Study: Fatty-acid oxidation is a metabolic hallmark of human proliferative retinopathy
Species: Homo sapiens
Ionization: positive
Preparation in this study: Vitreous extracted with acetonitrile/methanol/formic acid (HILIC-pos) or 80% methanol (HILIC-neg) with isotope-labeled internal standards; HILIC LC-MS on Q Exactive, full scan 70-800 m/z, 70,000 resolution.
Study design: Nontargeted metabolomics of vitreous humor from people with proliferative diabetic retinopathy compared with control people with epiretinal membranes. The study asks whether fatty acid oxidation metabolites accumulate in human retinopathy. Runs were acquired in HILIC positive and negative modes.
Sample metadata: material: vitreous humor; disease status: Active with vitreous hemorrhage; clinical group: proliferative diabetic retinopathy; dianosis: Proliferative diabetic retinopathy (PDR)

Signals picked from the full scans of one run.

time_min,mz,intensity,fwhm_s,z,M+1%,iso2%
5.44,159.969,5.0e5,4,-,-,-
5.44,184.985,4.2e5,3,-,-,-
5.44,154.990,4.1e5,2,-,-,-
5.44,186.076,3.8e5,10,-,-,-
5.44,131.930,3.6e5,2,-,-,-
5.44,174.953,3.4e5,2,-,-,-
5.44,97.969,2.3e5,2,-,-,-
5.44,181.988,2.0e5,6,-,-,-
5.44,272.982,1.8e5,3,-,-,-
5.44,143.959,1.5e5,2,-,-,-
5.44,213.983,1.5e5,3,-,-,-
5.44,494.566,1.4e5,4,1,45,-
5.44,126.055,1.2e5,14,-,-,-
5.44,133.927,1.2e5,3,-,-,-
5.44,162.076,1.1e5,5,-,-,-
5.44,283.011,1.1e5,4,-,-,-
5.44,278.032,1.0e5,8,-,-,-
5.45,222.097,2.5e5,10,-,-,-
5.45,155.054,2.2e5,4,-,-,-
5.45,778.575,1.5e5,5,1,73,-
5.46,335.095,9.0e5,14,1,10,-
5.46,724.527,3.7e5,4,1,46,-
5.46,248.064,3.7e5,4,-,-,-
5.46,792.553,2.3e5,3,1,56,-
5.46,174.039,1.1e5,4,-,-,-
5.47,157.097,1.5e5,4,-,-,-
5.48,98.512,1.1e6,3,-,-,-
5.48,208.072,1.4e5,4,-,-,-
5.48,768.553,1.1e5,3,1,44,-
5.48,112.050,5.9e5,4,-,-,-
5.48,152.057,3.5e5,4,-,-,-
5.48,553.177,2.3e5,3,1,23,-
5.48,86.060,2.3e5,5,-,-,-
5.48,214.085,2.1e5,10,-,-,-
5.48,373.148,1.4e5,14,-,-,-
5.48,359.145,1.1e5,11,-,-,-
5.48,764.522,1.0e5,4,1,40,-
5.49,152.067,2.8e5,2,-,-,-
5.49,350.071,1.9e5,6,-,-,-
5.49,728.559,1.3e5,4,1,64,-
